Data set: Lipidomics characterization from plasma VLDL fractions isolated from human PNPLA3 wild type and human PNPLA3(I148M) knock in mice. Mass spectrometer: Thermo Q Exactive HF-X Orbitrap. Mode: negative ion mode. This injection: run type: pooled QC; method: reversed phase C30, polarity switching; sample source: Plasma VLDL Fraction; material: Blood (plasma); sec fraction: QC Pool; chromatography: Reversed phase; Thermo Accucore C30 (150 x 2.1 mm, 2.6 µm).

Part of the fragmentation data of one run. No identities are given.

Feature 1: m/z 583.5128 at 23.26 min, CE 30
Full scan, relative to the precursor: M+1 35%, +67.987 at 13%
210.2640:100 | 91.0210:54 | 93.0166:41 | 491.4833:39 | 133.0681:17 | 563.5260:13 |
88.0469:9 | 93.0002:8 | 211.1304:8 | 496.6613:8

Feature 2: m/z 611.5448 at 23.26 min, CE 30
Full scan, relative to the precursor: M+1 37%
91.0209:100 | 93.0167:96 | 519.5145:74 | 133.0681:29 | 93.0002:27 | 566.0970:19 |
604.4525:18 | 307.2203:17 | 107.1282:17 | 271.2756:17

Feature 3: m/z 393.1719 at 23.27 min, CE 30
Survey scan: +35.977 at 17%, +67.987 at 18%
325.1843:100 | 326.1263:5 | 85.0501:4 | 281.7154:4 | 202.0459:4 | 364.0555:4 |
287.8062:4 | 248.2581:4 | 80.9722:4 | 95.0158:3

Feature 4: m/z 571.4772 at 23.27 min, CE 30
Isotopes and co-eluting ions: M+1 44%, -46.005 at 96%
91.0210:100 | 113.0621:59 | 422.6664:56 | 443.7405:54 | 219.9756:53 | 71.0962:53 |
92.9999:53 | 203.0097:52 | 438.4373:52 | 292.8332:50

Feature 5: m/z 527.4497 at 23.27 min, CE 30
93.0166:100 | 435.4210:56 | 91.0210:45 | 507.4602:26 | 479.2964:8 | 511.4435:8 |
426.2289:7 | 193.9446:7 | 482.4588:6 | 515.7889:6

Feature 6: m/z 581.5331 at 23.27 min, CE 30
91.0209:100 | 565.5004:69 | 581.5388:33 | 493.1745:14 | 483.6572:13 | 93.0003:12 |
312.7533:12 | 51.0310:12 | 103.9198:11

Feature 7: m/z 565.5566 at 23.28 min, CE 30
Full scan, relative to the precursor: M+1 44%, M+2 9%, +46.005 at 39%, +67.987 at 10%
59.0127:100 | 565.5565:82 | 535.5474:32 | 91.0209:24 | 481.4094:14 | 473.7776:10 |
60.0663:10 | 308.2550:10 | 272.9383:9 | 474.0809:9

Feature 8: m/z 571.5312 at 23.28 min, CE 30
91.0210:100 | 330.7513:87 | 249.2494:86 | 136.8781:82 | 224.1483:80 | 343.0008:78 |
161.8987:77

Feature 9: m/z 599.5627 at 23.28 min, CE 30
91.0209:100 | 426.0573:100 | 593.7719:79 | 162.1798:75 | 583.7305:74 | 239.2948:73 |
201.8595:66 | 112.0459:64 | 155.9730:64

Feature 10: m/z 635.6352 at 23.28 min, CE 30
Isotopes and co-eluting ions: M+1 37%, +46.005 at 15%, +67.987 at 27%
635.6368:100 | 59.0127:87 | 61.9873:32 | 91.0209:27 | 508.8108:22 | 124.1618:21 |
96.0313:21 | 329.2605:20 | 330.0394:20 | 605.6258:20

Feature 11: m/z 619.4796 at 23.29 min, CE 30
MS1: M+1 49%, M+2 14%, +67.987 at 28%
210.2371:100 | 210.2498:82 | 551.5446:25 | 61.9873:20 | 540.7694:14 | 308.0849:13 |
397.9693:12 | 145.0383:12 | 144.0466:12 | 111.1046:11

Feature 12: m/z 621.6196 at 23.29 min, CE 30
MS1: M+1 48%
210.2363:100 | 59.0127:100 | 621.6196:70 | 91.0210:52 | 210.2178:50 | 131.0172:22 |
210.1831:21 | 178.2000:20 | 210.2565:20 | 54.0754:20

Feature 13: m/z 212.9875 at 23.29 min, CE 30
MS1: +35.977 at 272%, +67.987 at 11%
128.0092:100 | 168.9886:7 | 118.9230:4 | 61.9872:2 | 93.0334:2

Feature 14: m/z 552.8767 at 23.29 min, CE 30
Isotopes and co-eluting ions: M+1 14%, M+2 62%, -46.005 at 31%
91.0210:100 | 59.0128:78 | 537.4712:62 | 522.5342:49 | 508.5189:29 | 236.2181:26 |
162.1970:26 | 68.0342:25 | 490.0619:25 | 75.9306:24

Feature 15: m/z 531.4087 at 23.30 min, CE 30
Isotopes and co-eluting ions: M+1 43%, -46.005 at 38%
452.8919:100 | 311.2899:100 | 142.1601:98 | 64.9587:94

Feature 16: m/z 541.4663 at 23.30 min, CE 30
91.0210:100 | 449.4369:48 | 93.0167:24 | 93.0003:13 | 312.3386:8 | 313.9327:8 |
102.0083:8 | 119.8653:7

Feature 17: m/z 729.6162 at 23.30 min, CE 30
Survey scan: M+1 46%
210.9109:100 | 683.6089:20 | 210.9003:17 | 210.9221:14 | 165.0400:11 | 96.9467:9 |
238.0010:9 | 302.0765:9 | 61.0201:9 | 61.9757:9

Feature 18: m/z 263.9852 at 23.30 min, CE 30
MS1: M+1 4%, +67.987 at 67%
128.0092:100 | 61.9873:6 | 195.9973:3

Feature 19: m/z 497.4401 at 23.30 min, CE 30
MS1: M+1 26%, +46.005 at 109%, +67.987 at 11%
481.4082:100 | 91.0210:75 | 59.0128:13 | 93.0001:11 | 73.1037:11 | 166.1338:11 |
126.9803:10 | 250.0382:10 | 381.3672:10 | 170.8200:9

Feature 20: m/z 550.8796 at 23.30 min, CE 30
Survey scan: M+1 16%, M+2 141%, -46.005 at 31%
59.0128:100 | 482.4661:38 | 427.2188:37 | 59.0382:36 | 60.9185:29 | 59.0399:28

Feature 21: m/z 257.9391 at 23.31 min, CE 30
257.9390:100 | 128.0091:6 | 223.7898:1 | 52.9761:1

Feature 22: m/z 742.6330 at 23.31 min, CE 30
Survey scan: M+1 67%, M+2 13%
61.9873:100 | 210.2269:55 | 273.7092:4 | 198.1851:4 | 326.7341:4 | 447.5300:3 |
56.9564:3 | 193.1136:3 | 54.9632:3

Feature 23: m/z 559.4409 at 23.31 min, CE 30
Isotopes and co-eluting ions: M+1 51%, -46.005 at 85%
150.9878:100 | 509.0282:92 | 281.8265:81 | 507.0560:78 | 151.9261:76 | 148.8457:69 |
67.9919:67

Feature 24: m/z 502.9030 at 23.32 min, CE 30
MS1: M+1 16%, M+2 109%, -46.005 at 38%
221.7679:100 | 331.0569:99 | 71.8792:93 | 112.9845:87 | 429.2822:87 | 75.0702:86 |
388.2147:86 | 86.0347:83 | 88.1098:79 | 160.9891:75

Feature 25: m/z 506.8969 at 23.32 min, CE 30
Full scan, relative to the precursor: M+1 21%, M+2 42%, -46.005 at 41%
439.4147:100 | 284.9745:46 | 59.0128:42 | 448.3686:33 | 384.7547:32 | 198.1725:29 |
385.9131:29 | 95.9218:29 | 133.8438:28 | 81.9096:26

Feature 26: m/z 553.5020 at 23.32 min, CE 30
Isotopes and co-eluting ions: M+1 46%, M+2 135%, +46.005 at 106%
91.0210:100 | 537.4706:49 | 295.3289:11 | 461.4738:11 | 451.1991:11 | 59.9231:9 |
130.1233:9 | 292.3223:8

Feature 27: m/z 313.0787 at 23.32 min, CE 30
91.0210:100 | 280.9169:25 | 59.0127:19 | 105.8718:10 | 80.9220:9 | 100.9538:9

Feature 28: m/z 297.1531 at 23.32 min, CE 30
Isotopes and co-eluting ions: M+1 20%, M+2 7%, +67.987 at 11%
297.1530:100 | 210.8110:8 | 92.9271:1 | 281.0159:1 | 183.0123:1 | 229.1807:1 |
50.0335:1 | 68.0065:1 | 148.9601:1 | 79.0656:1

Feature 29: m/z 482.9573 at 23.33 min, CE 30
59.0128:100 | 213.9003:93 | 91.0212:58 | 467.3937:53 | 213.8874:53 | 75.0076:48 |
437.4351:36 | 276.9684:34 | 58.8872:27

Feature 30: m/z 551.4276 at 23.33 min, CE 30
59.0127:100 | 521.5306:34 | 507.5156:24 | 91.0211:17 | 235.0258:15 | 387.4636:14 |
141.8209:14 | 289.8553:14 | 234.8314:13 | 216.9853:13

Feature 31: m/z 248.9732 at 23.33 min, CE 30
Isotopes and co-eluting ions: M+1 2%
248.9732:100 | 112.9846:8 | 210.8684:1 | 154.9730:1

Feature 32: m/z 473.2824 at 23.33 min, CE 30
473.2824:100 | 212.9624:19 | 212.9529:4 | 91.0208:3 | 191.2059:3 | 199.9199:3 |
231.9949:3 | 357.9230:3

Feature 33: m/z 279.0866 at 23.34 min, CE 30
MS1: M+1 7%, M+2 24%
128.0092:100 | 215.1143:13 | 243.1094:10 | 236.9155:4 | 215.1034:4 | 59.9609:3 |
234.2790:3 | 138.1617:3 | 57.0753:3

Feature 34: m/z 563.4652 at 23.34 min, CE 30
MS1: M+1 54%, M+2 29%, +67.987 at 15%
210.8736:100 | 495.4771:14 | 526.3127:9 | 221.2322:8 | 179.8228:8 | 54.0081:8 |
364.8441:7 | 124.0086:7

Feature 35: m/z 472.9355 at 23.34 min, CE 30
52.9471:100 | 354.0259:99 | 332.0538:98 | 205.1969:93

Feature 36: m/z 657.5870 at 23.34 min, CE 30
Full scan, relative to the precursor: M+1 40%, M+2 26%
112.9846:100 | 414.0819:54 | 187.8416:49 | 427.3734:44 | 320.0956:44 | 575.6545:43 |
59.9561:43 | 164.1782:42

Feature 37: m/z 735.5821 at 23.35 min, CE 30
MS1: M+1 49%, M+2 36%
140.9100:100 | 150.0990:91 | 175.1712:89 | 95.0271:87

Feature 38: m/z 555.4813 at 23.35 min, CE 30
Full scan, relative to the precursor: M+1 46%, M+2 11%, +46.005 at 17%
93.0166:100 | 210.9124:84 | 91.0210:73 | 463.4519:63 | 535.4907:27 | 133.0679:12 |
229.9005:9 | 539.4807:8 | 532.6666:8 | 445.4431:7

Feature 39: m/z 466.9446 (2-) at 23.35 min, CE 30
423.4203:100 | 210.9629:57 | 437.4355:57 | 210.9759:37 | 87.0440:27 | 302.6102:18 |
302.5910:17 | 421.4433:14 | 741.0474:10 | 777.7800:10

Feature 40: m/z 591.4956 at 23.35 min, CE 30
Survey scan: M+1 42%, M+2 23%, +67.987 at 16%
523.5064:100 | 59.0127:84 | 462.6515:76 | 238.7985:76 | 490.1847:76 | 73.0099:76 |
288.3390:72 | 175.1943:71 | 136.9922:70

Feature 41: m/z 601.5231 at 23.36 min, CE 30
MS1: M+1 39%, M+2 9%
210.2233:100 | 210.2136:13 | 341.7755:7 | 54.9380:6 | 312.0048:6 | 308.1121:6 |
120.8584:5

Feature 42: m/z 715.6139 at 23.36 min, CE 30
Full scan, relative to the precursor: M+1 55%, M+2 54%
509.6519:100 | 144.1825:97 | 282.1816:94 | 133.8865:84 | 50.9756:84

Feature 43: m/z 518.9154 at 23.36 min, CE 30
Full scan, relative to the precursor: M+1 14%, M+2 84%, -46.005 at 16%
389.0763:100 | 513.3914:100 | 153.8449:90 | 363.2218:85 | 175.9675:84 | 63.8912:81 |
373.1308:79 | 151.1200:78 | 257.2715:77 | 183.0912:76

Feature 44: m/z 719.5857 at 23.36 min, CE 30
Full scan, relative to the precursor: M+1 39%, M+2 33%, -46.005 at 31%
61.9873:100 | 59.0128:75 | 635.4320:51 | 618.1855:50 | 640.1916:47 | 194.8896:46 |
400.2184:46 | 133.8333:44 | 91.0209:42 | 56.9706:40

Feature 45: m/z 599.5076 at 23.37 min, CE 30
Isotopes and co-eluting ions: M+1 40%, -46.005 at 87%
91.0209:100 | 79.0442:50 | 330.1791:47 | 330.2004:44 | 292.7575:43 | 112.9844:43 |
151.8589:42 | 125.8693:40 | 132.0022:38

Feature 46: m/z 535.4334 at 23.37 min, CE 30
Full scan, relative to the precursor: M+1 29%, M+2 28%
467.4472:100 | 59.0128:54 | 353.7499:27 | 315.6693:26 | 68.9999:25 | 444.9147:24 |
124.8984:22 | 163.8929:22 | 53.9186:20

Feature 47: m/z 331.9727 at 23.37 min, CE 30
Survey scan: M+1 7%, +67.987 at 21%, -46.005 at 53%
128.0092:100 | 217.9788:35 | 213.9792:16 | 213.9660:11 | 106.9855:10 | 195.9973:7 |
112.9847:6 | 326.8878:5 | 116.9066:5 | 95.9287:5

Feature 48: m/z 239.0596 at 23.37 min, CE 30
223.0280:100 | 102.9558:49 | 195.1385:15 | 210.2682:12 | 210.2610:10 | 91.0211:5 |
154.0625:5 | 112.9846:4 | 231.0585:3 | 50.9695:2

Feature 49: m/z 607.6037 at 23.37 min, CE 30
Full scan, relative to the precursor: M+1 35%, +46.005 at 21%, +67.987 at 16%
59.0127:100 | 607.6025:95 | 577.5901:46 | 91.0210:41 | 225.7734:29 | 584.2014:26 |
569.0927:26 | 61.9873:24 | 61.9791:24 | 51.9199:23

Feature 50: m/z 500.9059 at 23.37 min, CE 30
93.0167:100 | 102.9560:52 | 484.0404:50 | 122.9053:49 | 375.4510:49 | 471.9605:44 |
115.8768:41 | 112.8890:37

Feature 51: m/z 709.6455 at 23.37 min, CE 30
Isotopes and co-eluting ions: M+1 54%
91.0212:100 | 274.7485:67 | 401.8173:63 | 92.9933:58 | 72.9655:58 | 81.1070:54

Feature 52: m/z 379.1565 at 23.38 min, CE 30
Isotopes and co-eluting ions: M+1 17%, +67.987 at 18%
311.1687:100 | 174.9556:26 | 153.0708:4 | 252.2121:4 | 286.0636:4 | 335.6759:4 |
61.9830:3 | 238.9507:3 | 112.8773:3 | 58.9447:3

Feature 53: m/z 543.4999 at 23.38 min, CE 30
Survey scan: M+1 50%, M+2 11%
210.8009:100 | 210.7880:73 | 473.1518:19 | 150.9649:16 | 364.9496:16

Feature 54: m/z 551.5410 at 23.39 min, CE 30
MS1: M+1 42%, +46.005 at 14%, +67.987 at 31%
551.5403:100 | 59.0127:70 | 212.1389:66 | 521.5292:20 | 91.0209:18 | 483.4406:14 |
507.5171:12 | 424.1382:10 | 535.8517:10 | 540.4884:9

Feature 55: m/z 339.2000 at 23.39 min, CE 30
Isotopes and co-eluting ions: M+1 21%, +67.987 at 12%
339.1999:100 | 128.0093:3 | 180.0316:2 | 208.9801:2 | 52.0672:2 | 252.8204:2 |
170.1991:2 | 71.9219:1 | 111.9606:1

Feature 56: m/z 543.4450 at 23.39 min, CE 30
375.3144:100 | 431.1341:94 | 489.3426:92 | 98.9970:90 | 402.2980:87 | 265.1967:86 |
385.3077:77

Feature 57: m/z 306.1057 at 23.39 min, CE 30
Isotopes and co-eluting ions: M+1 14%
61.9873:100 | 210.9932:80 | 102.9557:21 | 162.2004:8 | 155.0515:6 | 94.0811:6 |
164.1942:6 | 89.8938:6

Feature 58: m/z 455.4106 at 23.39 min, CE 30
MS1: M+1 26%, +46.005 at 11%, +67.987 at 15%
455.4104:100 | 210.9784:28 | 59.0128:17 | 210.9962:15 | 439.3620:14 | 85.0283:12 |
210.9440:8 | 91.0208:8 | 264.0419:8 | 75.0077:7

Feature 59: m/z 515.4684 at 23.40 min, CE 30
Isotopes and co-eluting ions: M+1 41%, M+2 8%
311.1693:100 | 310.0213:58 | 502.0769:56 | 234.0038:54 | 320.0461:50 | 101.1033:49 |
357.8423:48 | 509.9493:47 | 227.1142:45 | 59.9830:45

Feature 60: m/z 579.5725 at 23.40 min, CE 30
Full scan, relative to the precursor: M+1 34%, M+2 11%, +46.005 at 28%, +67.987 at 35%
579.5731:100 | 59.0128:68 | 549.5614:31 | 91.0209:25 | 535.5465:19 | 404.0757:14 |
348.0497:13 | 571.4909:13 | 204.1992:13 | 387.9016:13

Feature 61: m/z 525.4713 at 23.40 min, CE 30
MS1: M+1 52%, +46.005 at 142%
91.0210:100 | 509.4395:99 | 93.0002:10 | 58.0304:9 | 325.9830:8 | 433.4429:7 |
453.8082:7 | 77.9543:7 | 79.0181:7

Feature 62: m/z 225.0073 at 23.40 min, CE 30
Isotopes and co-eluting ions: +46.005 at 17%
225.0074:100 | 208.9760:20 | 68.9947:5 | 124.0143:4 | 89.0233:3

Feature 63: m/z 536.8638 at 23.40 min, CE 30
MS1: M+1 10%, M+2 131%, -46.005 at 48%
211.7805:100 | 59.0127:63 | 507.5145:20 | 211.7688:18 | 60.0700:14 | 91.0696:12 |
345.1218:12 | 386.1195:12 | 347.0539:12 | 56.0314:11

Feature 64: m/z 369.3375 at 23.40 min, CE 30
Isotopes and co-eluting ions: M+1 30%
311.1686:100 | 59.0128:94 | 369.3375:83 | 128.0091:49 | 323.3323:15 | 127.1211:14 |
78.9576:14 | 217.9785:14 | 75.0215:12 | 50.0010:12

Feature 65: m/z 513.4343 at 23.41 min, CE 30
91.0210:100 | 421.4057:67 | 93.0167:35 | 133.0682:14 | 493.4465:14 | 93.0002:11

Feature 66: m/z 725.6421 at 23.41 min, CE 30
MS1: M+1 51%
213.0932:100 | 573.9081:16 | 236.0177:16 | 481.0519:15 | 153.9475:15 | 90.9701:15 |
322.8900:15 | 541.2116:14 | 55.8922:13 | 345.0532:13

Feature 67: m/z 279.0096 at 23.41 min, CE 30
128.0092:100 | 215.1147:10 | 243.1102:10 | 236.9161:6 | 75.0077:3 | 173.0669:3 |
115.0060:3

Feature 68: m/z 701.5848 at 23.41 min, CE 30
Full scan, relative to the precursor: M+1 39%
210.9785:100 | 154.9311:11 | 697.0528:10 | 155.8649:10 | 81.9293:9 | 346.2883:9 |
192.9007:8

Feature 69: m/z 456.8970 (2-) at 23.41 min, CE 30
210.9739:100 | 214.5662:62 | 302.5940:57 | 214.5771:49 | 365.3425:49 | 210.9926:34 |
91.0209:33 | 136.9744:31 | 847.5443:29 | 210.9553:28

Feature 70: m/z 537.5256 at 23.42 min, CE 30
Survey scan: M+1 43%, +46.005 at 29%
59.0127:100 | 537.5255:71 | 507.5146:28 | 91.0211:11 | 491.5185:7 | 461.8356:6 |
295.0381:6 | 379.3082:5 | 285.0557:5 | 233.2782:5

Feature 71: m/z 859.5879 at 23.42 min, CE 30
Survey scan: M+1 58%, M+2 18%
115.9197:100 | 158.9747:80 | 100.9326:64 | 210.8846:46 | 210.8748:6 | 780.3362:4 |
72.9138:4 | 558.8602:4 | 196.0126:3 | 192.1806:3

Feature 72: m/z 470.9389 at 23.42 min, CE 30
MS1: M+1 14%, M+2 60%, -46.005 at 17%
210.9012:100 | 379.3586:67 | 91.0210:35 | 93.0168:17 | 210.9126:15 | 381.2153:11 |
162.1438:9 | 182.1166:8 | 50.0339:8 | 52.8955:8

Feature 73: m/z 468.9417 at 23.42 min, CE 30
59.0128:100 | 112.9845:63 | 91.0212:52 | 453.9149:39 | 453.3765:37 | 66.0005:34 |
364.1801:31 | 96.0243:27 | 140.1629:26 | 325.1603:25

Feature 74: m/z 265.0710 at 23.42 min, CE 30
96.9592:100 | 112.9846:98 | 129.0124:87 | 128.0091:59 | 242.8666:44 | 231.9944:38 |
126.9033:37 | 68.8806:35 | 225.9081:35 | 104.1089:34

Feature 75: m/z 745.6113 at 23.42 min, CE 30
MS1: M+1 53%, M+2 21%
699.6043:100 | 61.9873:54 | 351.7297:38 | 308.7867:37 | 662.8332:36 | 701.5775:32 |
184.0941:31 | 369.3406:30 | 282.2858:30 | 276.2536:29

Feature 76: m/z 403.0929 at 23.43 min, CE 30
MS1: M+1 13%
115.9197:100 | 100.9326:81 | 158.9747:78 | 51.0610:16 | 71.0375:14 | 59.9837:13

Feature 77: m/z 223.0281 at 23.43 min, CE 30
223.0281:100 | 213.8702:11 | 155.0015:3 | 190.8877:2 | 212.1517:2 | 164.8957:2 |
80.0614:2 | 131.9466:2 | 175.2047:2

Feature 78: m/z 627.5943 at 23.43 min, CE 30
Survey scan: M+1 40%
210.2184:100 | 210.1996:42 | 210.2381:27 | 91.0209:25 | 210.1819:24 | 127.0895:21 |
98.0618:19 | 73.0385:19 | 318.9033:18

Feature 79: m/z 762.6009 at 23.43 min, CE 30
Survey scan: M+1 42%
61.9873:100

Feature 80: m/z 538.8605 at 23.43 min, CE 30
59.0128:100 | 91.0207:41 | 508.5168:32 | 162.1367:21 | 447.9274:21 | 116.1402:19 |
334.1663:18 | 230.1020:18 | 183.8650:17 | 523.4584:17

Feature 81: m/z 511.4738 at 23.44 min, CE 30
511.4730:100 | 91.0209:58 | 59.0128:27 | 495.4236:26 | 93.0003:14 | 292.9646:11 |
504.1921:11 | 70.0705:11 | 101.8684:11 | 292.6769:11

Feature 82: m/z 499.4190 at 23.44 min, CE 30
93.0167:100 | 407.3894:47 | 91.0210:46 | 479.4295:20 | 192.9429:7 | 58.9757:7 |
54.9503:6 | 101.0235:6

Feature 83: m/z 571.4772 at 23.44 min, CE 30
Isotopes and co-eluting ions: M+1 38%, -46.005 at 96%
91.0210:100 | 93.0001:78 | 82.8930:76 | 406.7510:71 | 94.0045:67 | 63.9945:66

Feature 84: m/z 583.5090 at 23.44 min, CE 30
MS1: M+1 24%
210.2664:100 | 93.0167:45 | 91.0210:42 | 491.4827:36 | 133.0680:11 | 563.5226:9 |
300.7634:7 | 311.1683:7 | 302.0992:7 | 301.9378:6

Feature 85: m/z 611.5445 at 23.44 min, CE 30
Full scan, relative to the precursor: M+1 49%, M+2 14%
91.0210:100 | 93.0166:71 | 213.9802:69 | 519.5141:45 | 133.0680:21 | 591.5536:17 |
480.3651:15 | 350.8784:13 | 400.9615:13 | 69.0847:12

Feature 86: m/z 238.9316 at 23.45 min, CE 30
223.0281:100 | 102.9558:44 | 195.1388:17 | 91.0209:7 | 213.9688:5 | 154.0630:4 |
112.9842:3 | 213.9464:3

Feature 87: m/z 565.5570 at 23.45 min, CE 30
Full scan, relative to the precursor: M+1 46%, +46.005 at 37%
59.0127:100 | 565.5551:88 | 91.0210:37 | 535.5457:35 | 363.3001:12 | 343.9513:10 |
374.2431:10 | 149.8935:10 | 100.9975:10 | 474.1039:9

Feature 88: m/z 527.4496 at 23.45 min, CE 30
93.0166:100 | 91.0210:56 | 435.4210:49 | 507.4600:19 | 417.4095:8 | 76.9448:8 |
315.9242:7 | 351.7022:7 | 61.9698:6 | 261.2454:6

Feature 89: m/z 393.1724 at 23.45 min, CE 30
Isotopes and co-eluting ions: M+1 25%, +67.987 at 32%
325.1844:100 | 327.8302:4 | 311.8233:4

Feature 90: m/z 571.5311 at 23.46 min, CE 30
91.0209:100 | 500.4523:48 | 494.1637:45 | 369.9751:44 | 368.6978:43 | 205.9558:35

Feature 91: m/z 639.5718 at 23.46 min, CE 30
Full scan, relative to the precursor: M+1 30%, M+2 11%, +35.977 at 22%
91.0211:100 | 93.0168:81 | 547.5457:55 | 133.0681:34 | 69.9145:22 | 240.1266:22 |
86.9569:20 | 82.0893:19 | 96.1008:17 | 55.0832:17

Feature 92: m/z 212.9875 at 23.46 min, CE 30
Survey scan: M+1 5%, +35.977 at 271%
128.0092:100 | 168.9884:5 | 118.9231:3 | 152.9850:3

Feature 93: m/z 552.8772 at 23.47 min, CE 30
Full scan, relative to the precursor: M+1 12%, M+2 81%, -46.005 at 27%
210.2445:100 | 91.0210:27 | 59.0128:17 | 537.4726:15 | 210.2331:14 | 210.2255:13 |
162.1075:9 | 74.9897:7 | 133.9976:7 | 421.6913:7

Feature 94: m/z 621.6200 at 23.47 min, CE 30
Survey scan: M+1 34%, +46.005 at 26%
210.8904:100 | 59.0127:49 | 621.6205:31 | 91.0212:20 | 210.8784:13 | 210.9006:13 |
526.0756:13 | 600.9844:12 | 537.4717:12 | 471.8401:9

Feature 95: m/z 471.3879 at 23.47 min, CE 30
379.3588:100 | 91.0210:80 | 93.0167:17 | 328.9594:14 | 460.0402:13 | 264.0742:12 |
439.3033:12 | 329.1598:12 | 294.2497:11

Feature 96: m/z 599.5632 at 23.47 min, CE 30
91.0211:100 | 210.2573:88 | 244.9384:55 | 52.0352:55 | 118.0208:54

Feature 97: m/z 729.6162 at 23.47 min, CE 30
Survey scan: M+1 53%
683.6068:100 | 112.9844:73 | 188.0670:49 | 616.7477:47 | 162.0988:46 | 161.1905:45 |
83.9958:44 | 74.8967:44 | 71.9185:43 | 151.9124:39

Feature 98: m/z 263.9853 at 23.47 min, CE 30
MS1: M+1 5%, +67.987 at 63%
128.0092:100 | 61.9873:6 | 195.9971:3

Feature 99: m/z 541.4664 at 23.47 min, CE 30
91.0210:100 | 210.2521:92 | 449.4371:57 | 210.2323:27 | 210.2398:24 | 93.0167:22 |
93.0003:15 | 210.2653:12 | 74.9896:11 | 267.1228:9

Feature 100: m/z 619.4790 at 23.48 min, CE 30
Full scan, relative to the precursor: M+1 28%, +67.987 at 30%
421.2214:100 | 273.2144:96 | 276.1786:95 | 185.1085:87 | 90.1247:86 | 162.1080:86 |
111.1407:86 | 62.0850:84 | 89.9922:73

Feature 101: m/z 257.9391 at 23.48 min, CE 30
257.9390:100 | 128.0094:7 | 87.0516:1 | 92.0149:1 | 61.9872:1 | 171.9560:1 |
243.1271:1 | 160.2091:1 | 247.2442:1

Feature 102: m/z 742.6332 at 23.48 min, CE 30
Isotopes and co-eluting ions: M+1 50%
61.9873:100 | 318.7415:5 | 604.0559:5 | 366.9515:5 | 307.3826:4 | 598.5919:4 |
634.1104:4 | 381.1123:4 | 708.6845:4 | 314.2200:4

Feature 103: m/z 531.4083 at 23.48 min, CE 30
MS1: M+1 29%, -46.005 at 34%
115.1184:100 | 78.0656:94 | 106.9989:92 | 102.0805:92 | 129.1358:91 | 116.0646:89

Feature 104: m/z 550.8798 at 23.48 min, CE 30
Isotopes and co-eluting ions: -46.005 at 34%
59.0128:100 | 482.4635:37 | 405.9483:32 | 336.9332:32 | 428.1811:30 | 277.1209:29 |
110.1083:28 | 253.7438:27 | 194.8513:27 | 265.7048:27

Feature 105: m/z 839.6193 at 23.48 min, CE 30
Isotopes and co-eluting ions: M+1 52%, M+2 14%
115.9198:100 | 100.9328:86 | 158.9747:82 | 139.0063:58 | 100.9359:18 | 386.0877:17 |
513.2528:17 | 103.9336:16 | 202.0044:16

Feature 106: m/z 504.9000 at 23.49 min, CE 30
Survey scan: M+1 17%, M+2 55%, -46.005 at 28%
205.1215:100 | 199.2539:95 | 307.2628:91 | 345.6754:90 | 289.7429:86 | 495.4579:81 |
127.1448:81 | 385.1773:79

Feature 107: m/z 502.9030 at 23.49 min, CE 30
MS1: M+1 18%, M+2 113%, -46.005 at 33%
210.2301:100 | 210.2183:14 | 281.0845:8 | 233.1215:7 | 196.8854:7 | 285.7731:7 |
348.0800:6 | 126.0352:6 | 291.1638:6 | 207.8425:6

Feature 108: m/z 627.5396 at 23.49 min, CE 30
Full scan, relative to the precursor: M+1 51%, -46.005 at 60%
213.1898:100 | 350.3438:97 | 580.8271:96 | 242.9123:90 | 302.2226:88 | 450.0397:85 |
272.0617:85 | 226.8474:81 | 221.0463:81 | 211.7924:80

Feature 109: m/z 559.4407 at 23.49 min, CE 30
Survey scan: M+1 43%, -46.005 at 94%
221.9829:100 | 148.0183:95 | 142.1385:89

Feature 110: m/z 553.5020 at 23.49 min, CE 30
91.0210:100 | 537.4709:75 | 93.0003:18 | 461.4364:15 | 461.4741:12 | 53.0795:12 |
74.9899:11 | 156.0956:11 | 110.9188:11 | 62.0038:11

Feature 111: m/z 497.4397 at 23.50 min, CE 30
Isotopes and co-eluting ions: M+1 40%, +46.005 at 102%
481.4081:100 | 91.0211:74 | 93.0004:17 | 453.4578:13 | 59.0128:12 | 162.1231:12 |
405.4113:12 | 74.9897:12 | 418.8837:11 | 123.8670:10

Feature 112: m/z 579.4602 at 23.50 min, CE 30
59.0128:100 | 549.5608:38 | 91.0211:25 | 533.5667:17 | 376.9592:13 | 381.9279:12 |
196.0647:12

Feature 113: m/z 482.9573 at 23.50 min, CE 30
210.8739:100 | 59.0127:57 | 467.3924:17 | 91.0211:17 | 452.4566:11 | 347.1440:10 |
417.0029:9 | 70.9560:8 | 175.1622:8 | 365.8673:8

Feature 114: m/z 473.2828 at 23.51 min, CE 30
473.2828:100 | 331.1495:4 | 389.3138:4 | 112.9271:3 | 70.0909:3 | 348.8238:3

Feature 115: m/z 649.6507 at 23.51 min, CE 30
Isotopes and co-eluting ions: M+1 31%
59.0128:100 | 649.6526:79 | 91.0210:30 | 121.8389:21 | 103.0191:21 | 202.1170:21 |
70.9708:20 | 104.1042:20 | 60.0123:19 | 116.0886:19

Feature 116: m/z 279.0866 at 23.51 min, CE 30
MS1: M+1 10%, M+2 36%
128.0092:100 | 215.1143:17 | 212.9670:14 | 243.1100:13 | 236.9156:6 | 142.9949:3 |
80.9772:3 | 79.0536:3 | 167.0939:3 | 75.0079:3

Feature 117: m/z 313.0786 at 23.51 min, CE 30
91.0210:100 | 59.0127:26 | 280.9168:22 | 74.9897:12 | 111.9513:12 | 97.9810:11 |
262.7293:11 | 53.9993:11 | 250.7163:10

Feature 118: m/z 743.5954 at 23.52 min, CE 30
61.9873:100 | 214.5715:18 | 214.5611:17 | 302.6082:12 | 540.2431:9 | 142.5745:8 |
56.4905:8 | 122.2972:8 | 52.8796:7 | 56.5641:7
